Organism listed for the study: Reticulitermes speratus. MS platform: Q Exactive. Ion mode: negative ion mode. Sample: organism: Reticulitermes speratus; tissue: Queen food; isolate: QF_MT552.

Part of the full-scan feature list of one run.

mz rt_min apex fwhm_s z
361.890 2.60 8.8e4 11 -
652.722 2.60 6.5e4 6 -
338.875 2.60 6.1e4 19 -
494.791 2.60 5.8e4 11 -
229.937 2.60 5.6e4 8 -
274.859 2.60 3.3e4 17 -
229.916 2.60 3.3e4 6 -
233.947 2.60 3.2e4 39 -
262.858 2.60 3.2e4 21 -
297.959 2.60 2.6e4 15 -
434.894 2.60 2.2e4 13 -
449.847 2.60 1.6e4 72 -
526.810 2.63 4.6e4 8 -
496.790 2.63 3.8e4 27 -
320.864 2.63 3.1e4 30 -
408.881 2.63 3.1e4 15 -
366.870 2.63 2.1e4 30 -
566.774 2.63 2.1e4 30 -
418.846 2.63 1.7e4 19 -
272.959 2.63 1.5e4 50 -
241.882 2.67 5.7e4 141 -
319.906 2.67 3.6e4 25 -
405.864 2.67 2.4e4 17 -
324.859 2.67 2.0e4 31 -
281.950 2.67 1.4e4 17 -
501.787 2.67 1.4e4 17 -
239.129 2.67 1.2e4 17 -
498.785 2.71 8.9e4 33 -
321.872 2.71 2.8e4 62 -
281.926 2.71 1.6e4 11 -
311.852 2.75 6.7e4 127 -
278.903 2.75 6.6e4 66 -
437.815 2.75 6.4e4 68 -
336.859 2.75 6.1e4 33 -
305.861 2.75 6.1e4 15 -
358.810 2.75 3.9e4 44 -
447.135 2.75 3.2e4 10 -
324.846 2.75 3.0e4 58 -
469.831 2.75 2.7e4 38 -
354.816 2.75 2.1e4 27 -
377.911 2.75 1.9e4 92 -
344.822 2.75 1.7e4 15 -
408.861 2.75 1.6e4 39 -
346.890 2.75 1.5e4 14 -
434.859 2.78 5.0e4 56 -
315.850 2.78 4.1e4 105 -
437.241 2.78 3.3e4 10 -
385.834 2.78 2.4e4 77 -
357.861 2.78 1.9e4 30 -
480.991 2.78 1.9e4 17 -
328.904 2.78 1.8e4 135 -
453.789 2.78 1.7e4 30 -
296.913 2.78 1.7e4 31 -
340.891 2.78 1.3e4 17 -
289.937 2.81 9.3e4 266 -
455.788 2.81 5.3e4 44 -
314.851 2.81 4.8e4 72 -
527.808 2.81 1.6e4 27 -
230.986 2.81 1.5e4 54 -
350.875 2.81 1.4e4 25 -
506.197 2.84 3.2e4 8 -
339.876 2.84 2.1e4 24 -
344.979 2.84 1.6e4 17 -
275.036 2.84 1.2e4 25 -
500.785 2.88 6.2e4 77 -
340.859 2.88 4.1e4 64 -
290.854 2.88 3.1e4 62 -
459.783 2.88 2.6e4 29 -
460.783 2.88 1.9e4 23 -
323.873 2.88 1.5e4 50 -
444.808 2.88 1.3e4 33 -
355.029 2.91 5.5e4 9 -
342.855 2.91 3.8e4 22 -
462.782 2.91 2.3e4 41 -
238.937 2.91 1.6e4 104 -
251.148 2.91 1.5e4 9 -
454.839 2.91 1.4e4 21 -
240.902 2.91 1.2e4 21 -
457.786 2.95 3.0e4 30 -
324.908 2.95 2.6e4 11 -
441.810 2.95 2.4e4 79 -
497.790 2.95 2.2e4 46 -
308.858 2.95 2.2e4 31 -
395.781 2.95 1.5e4 22 -
343.995 2.95 1.3e4 42 -
454.790 2.95 1.3e4 15 -
345.853 2.95 1.1e4 41 -
338.859 2.99 9.8e4 44 -
326.909 2.99 3.8e4 92 -
486.789 2.99 2.8e4 105 -
466.791 2.99 2.1e4 18 -
336.880 2.99 1.7e4 40 -
348.850 2.99 1.6e4 25 -
254.976 2.99 1.4e4 62 -
326.847 3.02 2.8e4 133 -
423.837 3.02 2.5e4 44 -
337.863 3.02 2.3e4 54 -
317.880 3.02 1.9e4 62 -
339.828 3.02 1.8e4 31 -
328.843 3.02 1.8e4 49 -
595.747 3.02 1.5e4 27 -
470.815 3.02 1.5e4 50 -
262.908 3.02 1.2e4 17 -
370.847 3.02 1.2e4 19 -
468.818 3.06 2.3e4 73 -
452.844 3.06 2.0e4 24 -
267.910 3.06 1.8e4 35 -
456.788 3.06 1.4e4 25 -
243.160 3.09 6.1e4 10 -
261.851 3.09 5.3e4 163 -
260.983 3.09 4.3e4 99 -
439.815 3.09 3.9e4 133 -
308.905 3.09 1.8e4 69 -
299.961 3.09 1.6e4 25 -
367.213 3.09 1.5e4 12 -
244.001 3.09 1.5e4 24 -
299.827 3.09 1.2e4 31 -
337.878 3.09 1.2e4 75 -
525.773 3.09 1.2e4 23 -
250.908 3.12 2.5e4 33 -
321.831 3.15 1.2e4 20 -
277.877 3.15 1.1e4 23 -
232.897 3.18 2.6e4 31 -
467.836 3.18 1.4e4 29 -
440.828 3.18 1.4e4 26 -
312.172 3.18 1.3e4 33 -
231.006 3.18 1.2e4 25 -
271.007 3.18 1.1e4 15 -
306.909 3.22 3.2e4 76 -
391.809 3.22 2.1e4 67 -
352.837 3.22 1.5e4 21 -
337.889 3.22 1.2e4 73 -
270.208 3.26 5.3e4 11 -
468.834 3.26 1.8e4 33 -
369.229 3.26 1.7e4 9 -
281.950 3.26 1.3e4 22 -
381.878 3.30 1.8e4 50 -
339.858 3.30 1.5e4 16 -
383.857 3.30 1.4e4 46 -
363.905 3.30 1.2e4 17 -
460.783 3.37 2.5e4 16 -
316.849 3.37 2.0e4 99 -
349.826 3.37 1.8e4 49 -
237.907 3.37 1.5e4 64 -
329.857 3.37 1.4e4 10 -
382.000 3.37 1.2e4 15 -
463.794 3.40 1.7e4 18 -
226.917 3.40 1.3e4 76 -
262.912 3.40 1.3e4 31 -
324.859 3.43 1.5e4 53 -
254.939 3.43 1.4e4 18 -
471.832 3.46 3.3e4 103 -
357.862 3.46 1.5e4 40 -
300.909 3.46 1.4e4 39 -
313.054 3.46 1.4e4 48 -
483.798 3.46 1.3e4 29 -
361.011 3.46 1.2e4 25 -
309.171 3.50 6.6e4 12 -
239.129 3.50 3.8e4 16 -
335.925 3.50 3.4e4 62 -
225.960 3.54 1.3e4 47 -
328.881 3.57 2.1e4 66 -
371.841 3.57 1.6e4 85 -
329.161 3.57 1.3e4 84 -
249.067 3.61 2.1e4 81 -
240.902 3.61 1.3e4 142 -
450.846 3.61 1.3e4 14 -
527.809 3.61 1.2e4 29 -
307.864 3.61 1.2e4 12 -
287.941 3.61 1.2e4 47 -
298.924 3.64 1.7e4 14 -
595.747 3.64 1.5e4 25 -
291.911 3.64 1.3e4 25 -
340.890 3.67 1.5e4 33 -
483.815 3.67 1.3e4 26 -
342.118 3.67 1.1e4 39 -
521.215 3.70 1.3e4 25 -
353.896 3.73 1.9e4 41 -
327.956 3.73 1.2e4 26 -
405.906 3.77 2.5e4 21 -
505.780 3.77 2.0e4 58 -
274.937 3.77 1.9e4 53 -
321.885 3.77 1.4e4 13 -
311.834 3.77 1.4e4 40 -
337.917 3.81 2.6e4 229 -
440.828 3.81 1.6e4 45 -
317.917 3.81 1.5e4 98 -
323.910 3.81 1.4e4 22 -
408.861 3.81 1.4e4 27 -
255.935 3.81 1.3e4 16 -
369.878 3.85 2.0e4 31 -
480.817 3.85 1.7e4 45 -
355.863 3.85 1.5e4 15 -
455.803 3.85 1.5e4 44 -
296.913 3.85 1.4e4 16 -
325.850 3.85 1.3e4 41 -
328.843 3.85 1.3e4 23 -
241.892 3.85 1.3e4 13 -
266.952 3.88 4.3e4 340 -
351.905 3.88 2.9e4 86 -
317.161 3.88 1.6e4 41 -
497.790 3.88 1.6e4 35 -
467.787 3.88 1.4e4 15 -
381.878 3.88 1.3e4 17 -
354.816 3.88 1.2e4 18 -
395.244 3.94 4.9e4 10 -
313.872 3.94 1.5e4 92 -
354.836 3.94 1.4e4 14 -
232.988 3.98 4.3e4 112 -
354.859 3.98 1.6e4 81 -
523.776 3.98 1.4e4 18 -
504.762 4.01 1.3e4 24 -
379.840 4.05 1.2e4 12 -
257.176 4.08 3.2e4 9 -
387.834 4.08 2.8e4 97 -
299.882 4.08 1.9e4 71 -
230.986 4.08 1.5e4 29 -
339.829 4.08 1.5e4 39 -
337.953 4.08 1.5e4 33 -
249.971 4.08 1.4e4 14 -
450.845 4.08 1.2e4 34 -
513.795 4.08 1.2e4 22 -
352.837 4.08 1.2e4 31 -
308.858 4.12 1.5e4 90 -
483.815 4.12 1.4e4 16 -
242.976 4.12 1.3e4 123 -
350.875 4.12 1.1e4 16 -
378.779 4.15 4.5e4 133 -
298.914 4.15 2.3e4 113 -
344.852 4.15 1.9e4 109 -
321.885 4.15 1.8e4 12 -
319.846 4.15 1.8e4 38 -
353.883 4.15 1.6e4 70 -
245.947 4.15 1.4e4 14 -
340.891 4.18 1.6e4 64 -
449.846 4.18 1.5e4 26 -
302.899 4.18 1.4e4 28 -
459.783 4.18 1.4e4 19 -
363.905 4.18 1.3e4 23 -
224.965 4.18 1.3e4 26 -
346.864 4.18 1.3e4 23 -
486.074 4.18 1.3e4 43 -
271.007 4.18 1.2e4 57 -
660.711 4.21 5.5e4 14 -
434.894 4.21 1.4e4 20 -
496.158 4.21 1.3e4 16 -
233.936 4.21 1.2e4 24 -
309.921 4.24 3.3e4 177 -
354.836 4.24 1.5e4 36 -
371.902 4.24 1.5e4 22 -
521.215 4.24 1.5e4 13 -
343.894 4.24 1.2e4 18 -
304.870 4.24 1.2e4 30 -
292.919 4.28 1.6e4 122 -
255.935 4.32 1.4e4 36 -
366.870 4.32 1.3e4 40 -
245.856 4.32 1.3e4 30 -
257.856 4.32 1.2e4 14 -
305.918 4.32 1.2e4 26 -
365.218 4.35 3.0e4 10 -
234.913 4.35 2.4e4 47 -
309.957 4.35 1.4e4 18 -
444.808 4.39 1.9e4 83 -
355.863 4.39 1.9e4 64 -
343.213 4.39 1.6e4 10 -
468.818 4.39 1.5e4 46 -
320.951 4.43 1.6e4 50 -
346.890 4.43 1.3e4 22 -
260.902 4.46 1.9e4 123 -
395.866 4.46 1.7e4 16 -
337.953 4.46 1.3e4 16 -
272.959 4.46 1.1e4 18 -
297.959 4.49 1.3e4 32 -
407.862 4.52 2.2e4 129 -
350.875 4.52 1.7e4 30 -
457.836 4.52 1.5e4 94 -
245.103 4.52 1.4e4 55 -
237.907 4.52 1.3e4 110 -
249.149 4.55 1.5e4 20 -
249.971 4.55 1.3e4 23 -
453.859 4.58 2.9e4 32 -
440.828 4.58 1.3e4 26 -
387.287 4.62 7.5e4 12 -
508.799 4.62 1.4e4 27 -
302.899 4.62 1.3e4 12 -
339.829 4.62 1.3e4 50 -
278.987 4.66 1.4e4 124 -
660.711 4.69 5.8e4 16 -
467.836 4.69 1.4e4 12 -
391.872 4.69 1.4e4 22 -
391.809 4.69 1.4e4 13 -
360.882 4.72 1.7e4 27 -
345.156 4.72 1.4e4 20 -
361.011 4.72 1.3e4 56 -
392.870 4.72 1.2e4 34 -
325.849 4.75 1.3e4 16 -
379.867 4.75 1.3e4 70 -
486.834 4.75 1.3e4 19 -
315.145 4.75 1.1e4 73 -
257.103 4.78 1.4e4 40 -
237.924 4.78 1.1e4 97 -
294.947 4.81 5.8e4 299 -
290.934 4.81 1.3e4 46 -
325.862 4.81 1.3e4 34 -
259.119 4.81 1.2e4 20 -
265.851 4.81 1.1e4 23 -
251.982 4.84 1.4e4 97 -
288.928 4.84 1.3e4 57 -
305.927 4.84 1.3e4 46 -
391.888 4.88 4.0e4 111 -
395.866 4.88 1.4e4 12 -
337.889 4.88 1.3e4 42 -
255.087 4.88 1.3e4 23 -
357.861 4.88 1.3e4 20 -
363.905 4.88 1.2e4 12 -
291.911 4.91 1.4e4 48 -
467.787 4.91 1.3e4 23 -
324.859 4.91 1.3e4 18 -
335.862 4.91 1.3e4 42 -
285.877 4.91 1.1e4 26 -
291.865 4.95 1.7e4 26 -
483.815 4.95 1.4e4 16 -
241.892 4.95 1.4e4 64 -
312.913 4.95 1.4e4 114 -
224.965 4.95 1.3e4 60 -
352.837 4.95 1.2e4 14 -
310.858 4.98 1.5e4 90 -
493.819 4.98 1.4e4 18 -
419.193 4.98 1.2e4 50 -
298.924 5.01 1.6e4 106 -
275.906 5.04 9.1e4 665 -
327.877 5.04 5.4e4 385 1
271.007 5.04 1.4e4 64 -
280.941 5.07 5.3e4 315 -
346.865 5.07 2.0e4 42 -
242.976 5.07 1.6e4 62 -
452.846 5.11 1.6e4 24 -
340.891 5.15 1.8e4 48 -
379.878 5.15 1.7e4 16 -
254.939 5.15 1.6e4 134 -
496.158 5.15 1.4e4 36 -
459.784 5.15 1.3e4 20 -
391.809 5.15 1.1e4 12 -
371.902 5.18 1.3e4 30 -
329.857 5.18 1.3e4 47 -
467.836 5.18 1.2e4 22 -
494.791 5.18 1.1e4 12 -
425.864 5.22 2.7e4 197 -
455.802 5.22 1.4e4 39 -
652.722 5.22 1.3e4 30 -
294.955 5.22 1.2e4 36 -
328.843 5.25 1.6e4 36 -
418.847 5.25 1.3e4 18 -
281.926 5.28 1.2e4 18 -
308.936 5.31 5.8e4 356 -
342.118 5.31 1.8e4 46 -
313.054 5.31 1.6e4 74 -
480.991 5.31 1.4e4 34 -
272.959 5.31 1.4e4 50 -
440.828 5.31 1.4e4 14 -
449.847 5.31 1.2e4 26 -
329.124 5.31 1.2e4 26 -
277.904 5.34 2.2e4 38 -
264.963 5.34 1.4e4 71 -
364.875 5.34 1.3e4 24 -
302.899 5.34 1.2e4 30 -
424.819 5.38 2.5e4 121 -
251.982 5.38 1.7e4 154 -
483.815 5.38 1.4e4 22 -
450.846 5.38 1.3e4 32 -
283.913 5.38 1.1e4 52 -
433.872 5.41 3.2e4 34 -
466.835 5.41 2.9e4 76 -
271.192 5.41 2.4e4 14 -
292.958 5.41 2.3e4 54 -
297.901 5.41 1.3e4 76 -
394.297 5.44 3.8e4 8 -
344.979 5.44 1.9e4 50 -
458.002 5.48 4.9e4 8 -
344.866 5.48 1.5e4 32 -
441.810 5.48 1.3e4 20 -
371.841 5.48 1.2e4 16 -
277.877 5.48 1.2e4 26 -
321.885 5.48 1.2e4 16 -
313.079 5.48 1.1e4 12 -
327.956 5.51 1.8e4 95 -
397.869 5.51 1.6e4 52 -
309.957 5.51 1.5e4 38 -
343.894 5.51 1.3e4 51 -
352.837 5.51 1.2e4 10 -
245.103 5.55 1.3e4 26 -
334.915 5.55 1.2e4 70 -
467.836 5.58 1.6e4 27 -
262.912 5.58 1.3e4 52 -
257.857 5.58 1.3e4 18 -
355.863 5.58 1.1e4 24 -
529.803 5.61 7.3e4 8 -
336.931 5.61 4.7e4 30 -
317.847 5.61 3.9e4 14 -
244.985 5.61 3.2e4 10 -
